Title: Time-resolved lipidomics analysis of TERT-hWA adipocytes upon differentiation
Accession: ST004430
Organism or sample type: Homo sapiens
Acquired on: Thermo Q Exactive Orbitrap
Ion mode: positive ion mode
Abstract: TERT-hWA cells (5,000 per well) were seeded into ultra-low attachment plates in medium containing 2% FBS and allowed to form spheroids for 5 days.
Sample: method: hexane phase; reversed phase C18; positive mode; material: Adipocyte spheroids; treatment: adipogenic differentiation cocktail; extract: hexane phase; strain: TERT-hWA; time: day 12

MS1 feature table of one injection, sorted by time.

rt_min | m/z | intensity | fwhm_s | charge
5.00 | 906.5728 | 4.1e4 | 43 | -
5.00 | 700.5573 | 3.7e4 | 40 | -
5.00 | 928.5054 | 3.5e4 | 40 | -
5.00 | 488.3742 | 2.3e4 | 14 | -
5.05 | 406.3294 | 1.2e5 | 97 | -
5.05 | 722.4981 | 3.6e4 | 27 | -
5.05 | 552.7884 | 2.6e4 | 75 | -
5.05 | 488.3947 | 2.5e4 | 24 | -
5.05 | 630.8042 | 2.5e4 | 22 | -
5.09 | 384.3474 | 1.3e5 | 116 | 1
5.09 | 659.4817 | 5.0e4 | 78 | -
5.09 | 656.5315 | 4.1e4 | 16 | -
5.09 | 450.3795 | 3.5e4 | 75 | -
5.09 | 434.3255 | 3.2e4 | 27 | -
5.09 | 375.0664 | 3.0e4 | 81 | -
5.14 | 411.2898 | 2.1e5 | 11 | -
5.14 | 421.2740 | 1.2e5 | 11 | -
5.14 | 927.5021 | 5.4e4 | 46 | -
5.14 | 444.3233 | 5.0e4 | 64 | -
5.14 | 365.2664 | 3.3e4 | 27 | -
5.14 | 413.2951 | 3.0e4 | 11 | -
5.14 | 324.2746 | 2.8e4 | 54 | -
5.14 | 422.3039 | 2.7e4 | 35 | -
5.14 | 412.4154 | 2.7e4 | 51 | -
5.18 | 317.3051 | 2.3e5 | 24 | 1
5.18 | 362.3629 | 1.7e5 | 24 | 1
5.18 | 339.2876 | 6.0e4 | 24 | -
5.18 | 414.8681 | 4.9e4 | 303 | -
5.18 | 335.3350 | 4.1e4 | 67 | -
5.18 | 340.3939 | 4.1e4 | 94 | -
5.18 | 612.5046 | 3.7e4 | 33 | -
5.18 | 681.4947 | 3.5e4 | 48 | 2
5.18 | 440.4467 | 2.4e4 | 16 | -
5.18 | 260.1939 | 2.1e4 | 32 | -
5.23 | 572.4316 | 2.6e5 | 8 | -
5.23 | 656.2265 | 2.2e5 | 13 | 1
5.23 | 379.2821 | 3.3e4 | 49 | -
5.23 | 406.7846 | 3.3e4 | 86 | -
5.27 | 593.4422 | 6.5e4 | 65 | -
5.27 | 637.4687 | 6.0e4 | 57 | 2
5.27 | 528.7708 | 3.2e4 | 27 | -
5.27 | 291.8716 | 3.0e4 | 99 | -
5.27 | 480.3895 | 2.8e4 | 27 | -
5.32 | 568.4784 | 5.3e4 | 22 | -
5.32 | 406.3522 | 4.6e4 | 103 | -
5.32 | 505.3901 | 3.9e4 | 51 | -
5.32 | 299.1468 | 2.6e4 | 30 | -
5.36 | 399.2895 | 3.4e5 | 11 | -
5.36 | 611.3708 | 3.2e5 | 8 | -
5.36 | 615.4558 | 6.4e4 | 49 | 2
5.36 | 329.3526 | 4.7e4 | 14 | -
5.36 | 258.1701 | 3.0e4 | 30 | -
5.36 | 271.1154 | 3.0e4 | 24 | -
5.36 | 526.7738 | 2.8e4 | 19 | -
5.36 | 265.1797 | 2.6e4 | 22 | -
5.36 | 285.2424 | 2.1e4 | 14 | -
5.41 | 310.3105 | 1.7e5 | 11 | -
5.41 | 413.3039 | 1.0e5 | 13 | -
5.41 | 654.4941 | 6.0e4 | 16 | -
5.41 | 659.4497 | 5.1e4 | 24 | -
5.41 | 571.9309 | 5.0e4 | 51 | -
5.41 | 593.9442 | 4.9e4 | 59 | -
5.41 | 332.8401 | 4.9e4 | 455 | -
5.41 | 682.5250 | 3.9e4 | 11 | -
5.41 | 399.2663 | 2.5e4 | 27 | -
5.45 | 328.3210 | 1.1e5 | 27 | -
5.45 | 524.4523 | 6.3e4 | 19 | -
5.45 | 527.4033 | 5.5e4 | 49 | -
5.45 | 392.7956 | 3.9e4 | 86 | -
5.45 | 326.2537 | 3.8e4 | 97 | -
5.45 | 360.8508 | 3.7e4 | 340 | -
5.45 | 464.3944 | 2.9e4 | 51 | -
5.50 | 502.4105 | 9.6e4 | 22 | -
5.50 | 549.4165 | 5.7e4 | 65 | -
5.50 | 375.3471 | 4.6e4 | 19 | -
5.50 | 287.1544 | 3.5e4 | 279 | -
5.50 | 300.2779 | 3.5e4 | 138 | -
5.54 | 422.3268 | 3.8e5 | 41 | 1
5.54 | 507.3665 | 1.1e5 | 22 | -
5.54 | 480.4259 | 7.4e4 | 16 | -
5.54 | 473.3206 | 7.0e4 | 43 | -
5.54 | 871.5613 | 6.8e4 | 27 | -
5.54 | 798.5912 | 6.7e4 | 16 | -
5.54 | 261.1486 | 6.5e4 | 19 | -
5.54 | 571.4293 | 6.1e4 | 70 | -
5.54 | 398.3993 | 3.5e4 | 62 | -
5.54 | 304.3000 | 3.2e4 | 67 | -
5.54 | 393.3767 | 2.9e4 | 33 | -
5.59 | 358.2508 | 2.6e5 | 482 | 1
5.59 | 450.3581 | 2.1e5 | 51 | -
5.59 | 436.3112 | 1.4e5 | 22 | -
5.59 | 391.3057 | 1.0e5 | 27 | -
5.59 | 436.3666 | 7.8e4 | 19 | -
5.59 | 478.3531 | 7.0e4 | 41 | -
5.59 | 479.3849 | 6.1e4 | 14 | -
5.59 | 391.3186 | 5.8e4 | 14 | -
5.59 | 530.4422 | 5.7e4 | 16 | -
5.59 | 481.2542 | 4.9e4 | 27 | -
5.59 | 508.8573 | 4.5e4 | 264 | -
5.59 | 552.3530 | 4.4e4 | 24 | -
5.59 | 384.2076 | 3.1e4 | 22 | -
5.59 | 299.2582 | 3.0e4 | 94 | -
5.63 | 331.2232 | 5.2e4 | 318 | -
5.63 | 298.3106 | 4.6e4 | 76 | -
5.63 | 362.3264 | 4.3e4 | 105 | -
5.63 | 483.3775 | 3.7e4 | 24 | -
5.68 | 353.3417 | 2.6e4 | 22 | -
5.72 | 472.4365 | 3.8e5 | 11 | -
5.72 | 444.4049 | 3.6e5 | 11 | -
5.72 | 545.3396 | 3.4e5 | 57 | 1
5.72 | 458.4206 | 2.8e5 | 11 | -
5.72 | 430.3894 | 1.9e5 | 14 | -
5.72 | 301.2374 | 1.6e5 | 8 | -
5.72 | 290.8667 | 1.5e5 | 479 | -
5.72 | 851.5923 | 1.4e5 | 8 | -
5.72 | 478.4103 | 5.5e4 | 51 | -
5.72 | 292.8635 | 5.3e4 | 250 | -
5.72 | 451.3621 | 4.9e4 | 78 | -
5.72 | 307.8570 | 4.7e4 | 446 | -
5.72 | 418.8100 | 4.7e4 | 38 | -
5.72 | 444.2875 | 4.6e4 | 458 | -
5.72 | 371.1013 | 4.5e4 | 62 | -
5.72 | 274.1648 | 3.9e4 | 68 | -
5.72 | 498.8280 | 3.7e4 | 148 | -
5.72 | 319.2845 | 3.1e4 | 27 | -
5.72 | 439.8721 | 3.0e4 | 16 | -
5.72 | 262.2531 | 2.7e4 | 57 | -
5.77 | 550.3898 | 1.7e5 | 8 | -
5.77 | 358.8541 | 9.2e4 | 463 | -
5.77 | 468.8155 | 6.5e4 | 356 | -
5.77 | 348.8253 | 5.8e4 | 371 | -
5.77 | 449.3236 | 5.4e4 | 16 | -
5.77 | 290.2845 | 4.7e4 | 551 | -
5.77 | 392.7957 | 3.7e4 | 67 | -
5.77 | 390.7990 | 3.4e4 | 35 | -
5.77 | 340.7935 | 3.2e4 | 143 | -
5.77 | 620.7752 | 3.1e4 | 22 | -
5.77 | 370.1291 | 3.0e4 | 102 | -
5.81 | 562.3662 | 2.8e5 | 57 | 1
5.81 | 522.3114 | 1.0e5 | 54 | -
5.81 | 420.3687 | 8.5e4 | 70 | -
5.81 | 401.3414 | 8.3e4 | 11 | -
5.81 | 1110.6860 | 3.7e4 | 14 | -
5.86 | 405.3004 | 6.9e4 | 41 | -
5.86 | 1132.6207 | 3.9e4 | 11 | -
5.86 | 482.8559 | 3.2e4 | 73 | -
5.86 | 406.7851 | 3.0e4 | 86 | -
5.86 | 528.7711 | 2.3e4 | 14 | -
5.90 | 368.2350 | 3.4e5 | 11 | -
5.90 | 1103.6219 | 4.5e4 | 11 | -
5.90 | 299.2582 | 3.2e4 | 64 | -
5.95 | 538.1453 | 2.2e5 | 24 | 1
5.95 | 478.1784 | 1.9e5 | 49 | 1
5.95 | 490.3451 | 1.3e5 | 46 | -
5.95 | 567.3215 | 1.3e5 | 65 | 1
5.95 | 518.3763 | 1.1e5 | 54 | -
5.95 | 461.3091 | 5.2e4 | 46 | -
5.95 | 295.9568 | 3.1e4 | 43 | -
5.95 | 436.3673 | 2.9e4 | 16 | -
6.00 | 583.2953 | 4.9e4 | 65 | -
6.00 | 427.2823 | 4.8e4 | 54 | -
6.00 | 504.3994 | 3.4e4 | 24 | -
6.00 | 682.5253 | 3.2e4 | 30 | -
6.00 | 284.2223 | 2.8e4 | 73 | -
6.04 | 955.5706 | 8.0e4 | 16 | -
6.04 | 693.4916 | 6.6e4 | 16 | -
6.04 | 934.6406 | 6.0e4 | 11 | -
6.04 | 688.5378 | 5.4e4 | 11 | -
6.04 | 575.3925 | 4.9e4 | 24 | -
6.04 | 716.5702 | 3.4e4 | 11 | -
6.04 | 506.2097 | 2.9e4 | 27 | -
6.04 | 385.2352 | 2.2e4 | 22 | -
6.09 | 560.4232 | 2.6e5 | 54 | 1
6.09 | 497.2587 | 2.6e5 | 49 | 1
6.09 | 532.3921 | 1.2e5 | 54 | 1
6.09 | 491.3490 | 4.7e4 | 43 | -
6.09 | 523.3147 | 3.1e4 | 33 | -
6.09 | 536.4526 | 2.8e4 | 30 | -
6.09 | 381.3409 | 2.6e4 | 48 | -
6.09 | 278.2691 | 2.1e4 | 19 | -
6.13 | 519.3602 | 1.9e5 | 51 | 1
6.13 | 730.2453 | 1.6e5 | 11 | 1
6.13 | 546.4076 | 1.2e5 | 54 | 1
6.13 | 967.5912 | 9.6e4 | 22 | 1
6.13 | 990.6676 | 7.3e4 | 19 | 1
6.13 | 364.3575 | 6.9e4 | 24 | -
6.13 | 416.8129 | 4.2e4 | 436 | -
6.13 | 376.3421 | 3.0e4 | 59 | -
6.13 | 280.1752 | 2.5e4 | 41 | -
6.18 | 983.5655 | 2.6e5 | 22 | 1
6.18 | 962.6347 | 1.4e5 | 22 | 1
6.18 | 334.8371 | 4.9e4 | 457 | -
6.18 | 356.3526 | 2.8e4 | 27 | -
6.22 | 476.3522 | 1.9e5 | 11 | -
6.27 | 521.2695 | 5.1e4 | 11 | -
6.27 | 293.1736 | 3.7e4 | 154 | -
6.27 | 831.5753 | 3.3e4 | 38 | -
6.27 | 346.0096 | 2.6e4 | 16 | -
6.27 | 352.2484 | 2.3e4 | 13 | -
6.27 | 280.2485 | 2.1e4 | 24 | -
